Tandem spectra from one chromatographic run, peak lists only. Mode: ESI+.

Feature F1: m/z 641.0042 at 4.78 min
- 176.0709 | 142
- 215.0191 | 152
- 271.9219 | 142
- 300.9887 | 132
- 359.1847 | 133
- 363.9977 | 141
- 372.0301 | 133
- 516.9938 | 150
- 575.1032 | 144
- 602.0133 | 1000
- 602.0768 | 155
- 603.0226 | 142
- 621.1540 | 127
- 640.9969 | 412

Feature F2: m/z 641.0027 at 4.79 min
- 235.1344 | 124
- 328.0596 | 144
- 373.0248 | 117
- 441.7582 | 107
- 518.8813 | 114
- 539.9967 | 132
- 557.0997 | 132
- 563.0209 | 111
- 574.9860 | 112
- 579.2455 | 135
- 582.0208 | 297
- 600.2075 | 109
- 602.0234 | 1000
- 603.0185 | 112

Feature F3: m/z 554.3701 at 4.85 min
- 117.9960 | 108
- 121.0669 | 126
- 132.0607 | 108
- 188.0822 | 119
- 236.1487 | 1000
- 237.1555 | 157
- 249.1526 | 116
- 331.1994 | 243
- 412.2660 | 135
- 418.2232 | 108
- 504.3256 | 648
- 505.2696 | 107
- 505.3161 | 133
- 505.3313 | 130

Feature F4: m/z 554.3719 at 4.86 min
- 144.1016 | 181
- 157.0971 | 167
- 159.0806 | 272
- 218.1386 | 172
- 236.1485 | 926
- 237.1512 | 195
- 269.1862 | 168
- 308.9960 | 176
- 336.0409 | 151
- 354.1921 | 185
- 504.3263 | 1000
- 505.3128 | 224
- 505.3524 | 162
- 522.3438 | 192

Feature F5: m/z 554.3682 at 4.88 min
- 116.0615 | 135
- 159.1160 | 114
- 162.1110 | 137
- 185.0934 | 126
- 208.0358 | 133
- 236.1503 | 731
- 237.1546 | 185
- 285.0931 | 123
- 331.0693 | 142
- 354.1991 | 109
- 411.2103 | 123
- 504.3309 | 1000
- 505.3402 | 132
- 522.3542 | 117

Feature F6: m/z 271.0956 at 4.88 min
- 105.0336 | 64
- 112.9974 | 56
- 129.0733 | 95
- 130.0735 | 123
- 159.0085 | 32
- 182.9949 | 67
- 183.1712 | 56
- 214.1232 | 37
- 222.8525 | 34
- 240.1713 | 37
- 240.2343 | 1000
- 241.2404 | 148
- 254.2530 | 55

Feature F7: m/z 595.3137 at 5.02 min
- 120.0847 | 239
- 171.1486 | 303
- 204.1027 | 501
- 219.1490 | 795
- 222.1139 | 977
- 247.1450 | 864
- 248.1521 | 208
- 321.1831 | 662
- 349.1719 | 220
- 351.1665 | 1000
- 352.1730 | 359
- 379.1632 | 635
- 380.1685 | 465
- 409.1698 | 319

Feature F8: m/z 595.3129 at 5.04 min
- 204.1006 | 542
- 205.1043 | 172
- 222.1169 | 615
- 247.1428 | 492
- 303.1738 | 188
- 321.1810 | 474
- 342.9602 | 161
- 351.1725 | 1000
- 352.1760 | 383
- 379.1633 | 362
- 381.0515 | 188
- 478.2033 | 168
- 478.2311 | 192
- 593.3371 | 161

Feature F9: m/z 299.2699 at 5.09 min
- 140.9138 | 90
- 175.1515 | 47
- 183.1709 | 135
- 202.1134 | 75
- 210.8957 | 66
- 240.2342 | 1000
- 241.2401 | 152
- 242.0501 | 72
- 243.8092 | 57
- 265.1748 | 42
- 281.1611 | 80
- 283.1690 | 40
- 284.0724 | 68

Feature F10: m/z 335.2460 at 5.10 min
- 102.0912 | 153
- 121.1014 | 143
- 215.1210 | 98
- 228.0610 | 107
- 238.2215 | 200
- 239.0198 | 92
- 239.2234 | 114
- 240.2220 | 91
- 259.1240 | 82
- 274.1968 | 1000
- 275.1934 | 99
- 276.1961 | 121
- 333.1632 | 84
- 333.1834 | 138

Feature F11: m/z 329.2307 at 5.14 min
- 98.9848 | 133
- 139.1108 | 118
- 153.0026 | 94
- 157.0237 | 60
- 165.0107 | 72
- 183.8698 | 99
- 186.8951 | 63
- 204.1545 | 113
- 205.9731 | 96
- 206.0090 | 99
- 270.1810 | 95
- 289.1039 | 70
- 299.2608 | 77
- 329.2293 | 1000

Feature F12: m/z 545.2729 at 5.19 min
- 156.0671 | 165
- 205.0364 | 97
- 232.0986 | 60
- 286.8591 | 141
- 320.1119 | 118
- 385.0331 | 114
- 409.0743 | 123
- 424.9424 | 102
- 439.1743 | 85
- 459.2055 | 116
- 477.2715 | 80
- 505.9982 | 177
- 542.2128 | 150
- 545.2656 | 1000

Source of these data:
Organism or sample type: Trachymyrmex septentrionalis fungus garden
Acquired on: maXis
Latitude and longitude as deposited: 34.68 N, 78.60 W
Extract: dichloromethane-methanol 2:1
Method: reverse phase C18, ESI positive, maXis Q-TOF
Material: fungus garden
Study: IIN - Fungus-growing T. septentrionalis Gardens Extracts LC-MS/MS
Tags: Trachymyrmex septentrionalis, Fungus-growing ants
